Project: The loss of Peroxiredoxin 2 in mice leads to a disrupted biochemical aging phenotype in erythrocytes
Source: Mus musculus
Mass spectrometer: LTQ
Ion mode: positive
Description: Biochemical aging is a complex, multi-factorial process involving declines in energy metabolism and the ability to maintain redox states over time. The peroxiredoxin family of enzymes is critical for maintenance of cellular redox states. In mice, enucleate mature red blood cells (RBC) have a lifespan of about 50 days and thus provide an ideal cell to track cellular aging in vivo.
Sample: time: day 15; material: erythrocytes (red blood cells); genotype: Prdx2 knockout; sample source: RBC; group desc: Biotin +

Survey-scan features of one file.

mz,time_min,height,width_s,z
142.1,2.99,4.3e4,3,-
416.5,2.99,8.0e3,8,-
294.2,2.99,7.9e3,3,-
392.1,2.99,7.8e3,4,-
612.1,2.99,6.3e3,2,1
311.2,2.99,6.2e3,5,-
411.9,3.00,2.6e4,6,1
429.2,3.00,8.3e3,2,-
515.2,3.00,6.9e3,2,-
280.2,3.01,2.1e4,2,-
113.2,3.01,1.0e4,7,-
451.3,3.01,9.1e3,3,-
281.1,3.01,8.9e3,4,-
296.1,3.01,7.4e3,4,-
460.1,3.02,9.9e3,2,-
122.2,3.02,9.7e3,28,-
273.1,3.02,9.2e3,13,-
336.2,3.02,7.2e3,6,-
413.3,3.02,6.8e3,3,1
148.3,3.02,2.7e4,20,-
804.8,3.02,7.2e3,8,-
360.1,3.02,6.2e3,3,-
310.2,3.02,6.0e3,4,-
138.2,3.03,1.5e4,36,-
274.1,3.03,1.1e4,4,-
390.4,3.03,9.2e3,4,-
402.3,3.03,6.6e3,7,-
126.2,3.04,6.6e3,10,-
417.3,3.04,3.7e4,13,-
191.1,3.05,1.7e4,13,-
295.4,3.06,6.7e3,6,-
353.1,3.06,6.1e3,3,-
233.2,3.07,1.7e4,11,-
418.4,3.07,1.9e4,12,-
182.1,3.08,5.3e4,2,-
121.1,3.08,2.1e4,12,-
453.9,3.08,8.9e3,5,-
412.6,3.09,1.2e4,8,-
409.3,3.10,1.3e4,7,-
303.1,3.10,6.0e3,12,-
416.2,3.10,1.3e4,2,-
321.2,3.10,1.3e4,3,-
336.9,3.10,7.0e3,4,-
326.3,3.11,6.8e3,7,-
476.2,3.12,6.0e4,2,1
193.2,3.12,1.5e4,13,-
105.1,3.12,1.2e4,47,-
481.4,3.12,6.3e3,1,-
495.3,3.12,9.9e3,2,-
490.2,3.13,6.1e4,2,-
107.2,3.13,1.3e4,46,-
408.5,3.13,9.3e3,8,-
331.0,3.13,8.9e3,5,-
411.1,3.14,4.2e4,5,-
227.1,3.14,1.4e4,12,-
312.4,3.14,8.0e3,4,-
339.2,3.14,6.6e3,7,-
504.2,3.15,9.3e3,2,1
305.2,3.15,7.0e3,6,-
810.9,3.15,1.2e4,21,-
322.3,3.15,8.9e3,12,-
393.3,3.15,6.9e3,3,-
627.6,3.17,1.5e4,2,-
461.9,3.17,1.4e4,3,1
262.1,3.17,1.2e4,7,-
503.1,3.17,8.0e3,2,-
325.3,3.17,4.5e4,3,-
348.1,3.17,2.8e4,2,-
447.7,3.17,1.7e4,3,-
319.0,3.17,1.3e4,2,-
336.1,3.17,7.4e3,3,-
386.8,3.17,6.6e3,4,-
353.1,3.17,6.1e3,3,-
139.1,3.18,4.7e4,3,-
470.6,3.18,3.3e4,2,-
255.1,3.18,3.2e4,3,-
627.2,3.18,2.6e4,3,-
448.1,3.18,2.1e4,2,-
248.1,3.18,1.5e4,6,-
278.2,3.18,1.4e4,34,-
470.0,3.18,1.1e4,2,-
628.5,3.18,1.1e4,2,1
345.2,3.18,1.0e4,3,-
332.8,3.18,9.2e3,3,-
306.2,3.18,7.8e3,2,-
318.0,3.18,7.7e3,3,-
360.4,3.18,7.4e3,3,-
545.7,3.18,6.5e3,2,-
371.2,3.18,6.0e3,4,-
632.9,3.19,2.2e4,3,1
116.2,3.19,1.4e4,47,-
250.1,3.19,1.0e4,4,-
317.4,3.19,7.2e3,6,-
408.8,3.19,1.8e4,5,-
244.1,3.19,1.5e4,21,-
209.3,3.20,2.0e4,4,-
249.1,3.20,8.6e3,5,-
121.2,3.21,1.8e4,13,-
320.1,3.21,1.3e4,2,-
172.2,3.22,4.0e4,5,-
